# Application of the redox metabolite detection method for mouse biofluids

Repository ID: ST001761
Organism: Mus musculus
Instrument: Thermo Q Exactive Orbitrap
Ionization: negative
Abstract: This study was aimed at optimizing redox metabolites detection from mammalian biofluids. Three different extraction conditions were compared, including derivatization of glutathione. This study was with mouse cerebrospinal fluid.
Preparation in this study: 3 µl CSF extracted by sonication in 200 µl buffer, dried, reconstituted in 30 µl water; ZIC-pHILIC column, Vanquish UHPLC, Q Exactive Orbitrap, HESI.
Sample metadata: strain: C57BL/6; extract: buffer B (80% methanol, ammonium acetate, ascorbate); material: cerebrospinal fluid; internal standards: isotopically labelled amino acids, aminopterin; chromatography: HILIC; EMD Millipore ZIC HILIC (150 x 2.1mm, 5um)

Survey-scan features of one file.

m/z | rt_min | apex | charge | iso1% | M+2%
316.087 | 5.03 | 2.7e4 | - | - | -
149.097 | 5.05 | 3.3e4 | - | - | -
159.041 | 5.05 | 3.1e4 | - | - | -
89.014 | 5.05 | 2.9e4 | - | - | -
140.035 | 5.05 | 2.9e4 | - | - | -
194.082 | 5.05 | 2.5e4 | - | - | -
119.050 | 5.05 | 2.2e4 | - | - | -
346.042 | 5.05 | 2.1e4 | - | - | -
256.046 | 5.05 | 2.1e4 | - | - | -
315.083 | 5.07 | 1.8e5 | - | - | -
373.042 | 5.08 | 9.4e4 | - | - | -
145.062 | 5.08 | 8.7e4 | - | - | -
160.062 | 5.08 | 5.1e4 | - | - | -
217.035 | 5.08 | 3.8e4 | - | - | -
309.280 | 5.08 | 2.9e4 | - | - | -
337.066 | 5.08 | 2.8e4 | - | - | -
279.039 | 5.08 | 2.7e4 | - | - | -
173.082 | 5.08 | 2.7e4 | - | - | -
211.134 | 5.08 | 2.3e4 | - | - | -
125.900 | 5.08 | 2.2e4 | - | - | -
138.056 | 5.08 | 2.1e4 | - | - | -
94.984 | 5.08 | 2.1e4 | - | - | -
96.970 | 5.08 | 2.0e4 | - | - | -
236.979 | 5.08 | 2.0e4 | - | - | -
314.052 | 5.08 | 2.0e4 | - | - | -
230.030 | 5.10 | 2.9e4 | - | - | -
220.046 | 5.10 | 2.8e4 | - | - | -
133.066 | 5.10 | 2.4e4 | - | - | -
124.007 | 5.10 | 2.0e4 | - | - | -
350.110 | 5.13 | 5.5e4 | - | - | -
201.973 | 5.13 | 3.0e4 | - | - | -
199.134 | 5.13 | 2.9e4 | - | - | -
223.077 | 5.13 | 2.7e4 | - | - | -
159.103 | 5.13 | 2.5e4 | - | - | -
187.061 | 5.13 | 2.0e4 | - | - | -
165.997 | 5.13 | 2.0e4 | - | - | -
96.978 | 5.15 | 1.3e5 | - | - | -
89.002 | 5.15 | 7.2e4 | - | - | -
135.945 | 5.15 | 6.3e4 | - | - | -
192.998 | 5.15 | 4.2e4 | - | - | -
93.019 | 5.15 | 3.8e4 | - | - | -
200.010 | 5.15 | 3.2e4 | - | - | -
157.051 | 5.15 | 3.0e4 | - | - | -
167.038 | 5.15 | 2.1e4 | - | - | -
280.207 | 5.15 | 2.0e4 | - | - | -
167.994 | 5.18 | 8.9e4 | - | - | -
222.002 | 5.18 | 7.0e4 | - | - | -
217.053 | 5.18 | 5.0e4 | - | - | -
139.999 | 5.18 | 4.2e4 | - | - | -
145.087 | 5.18 | 2.2e4 | - | - | -
321.211 | 5.18 | 2.2e4 | - | - | -
424.033 | 5.18 | 1.9e4 | - | - | -
188.050 | 5.18 | 1.9e4 | - | - | -
401.048 | 5.21 | 1.2e5 | 1 | 27 | -
161.981 | 5.21 | 9.3e4 | - | - | -
189.046 | 5.21 | 7.1e4 | - | - | -
373.986 | 5.21 | 5.8e4 | - | - | -
91.040 | 5.21 | 4.8e4 | - | - | -
231.032 | 5.21 | 4.6e4 | - | - | -
220.147 | 5.21 | 3.8e4 | - | - | -
123.020 | 5.21 | 3.6e4 | - | - | -
189.976 | 5.21 | 3.0e4 | - | - | -
346.042 | 5.21 | 2.7e4 | - | - | -
136.035 | 5.21 | 2.6e4 | - | - | -
201.113 | 5.21 | 2.5e4 | - | - | -
243.051 | 5.21 | 2.1e4 | - | - | -
138.942 | 5.21 | 2.0e4 | - | - | -
236.096 | 5.21 | 2.0e4 | - | - | -
170.082 | 5.21 | 1.9e4 | - | - | -
157.034 | 5.23 | 1.2e5 | - | - | -
89.015 | 5.23 | 6.8e4 | - | - | -
169.087 | 5.23 | 4.6e4 | - | - | -
89.034 | 5.23 | 4.0e4 | - | - | -
125.036 | 5.23 | 2.0e4 | - | - | -
141.007 | 5.26 | 1.0e5 | - | - | -
423.030 | 5.26 | 8.6e4 | - | - | -
229.968 | 5.26 | 4.5e4 | - | - | -
197.006 | 5.26 | 3.1e4 | - | - | -
119.050 | 5.26 | 2.6e4 | - | - | -
125.024 | 5.26 | 2.4e4 | - | - | -
284.002 | 5.26 | 2.1e4 | - | - | -
89.030 | 5.28 | 6.5e4 | - | - | -
124.008 | 5.28 | 2.6e4 | - | - | -
87.009 | 5.31 | 1.8e5 | - | - | -
96.009 | 5.31 | 1.4e5 | - | - | -
115.021 | 5.31 | 7.7e4 | - | - | -
295.940 | 5.31 | 4.2e4 | - | - | -
294.904 | 5.31 | 3.9e4 | - | - | -
231.032 | 5.31 | 3.7e4 | - | - | -
114.024 | 5.31 | 3.4e4 | - | - | -
270.976 | 5.31 | 3.0e4 | - | - | -
298.990 | 5.31 | 2.9e4 | - | - | -
207.139 | 5.31 | 2.6e4 | - | - | -
121.041 | 5.31 | 2.6e4 | - | - | -
221.182 | 5.31 | 2.6e4 | - | - | -
136.028 | 5.31 | 2.4e4 | - | - | -
389.048 | 5.31 | 2.4e4 | - | - | -
236.174 | 5.31 | 1.9e4 | - | - | -
163.025 | 5.33 | 5.7e4 | - | - | -
220.009 | 5.33 | 3.6e4 | - | - | -
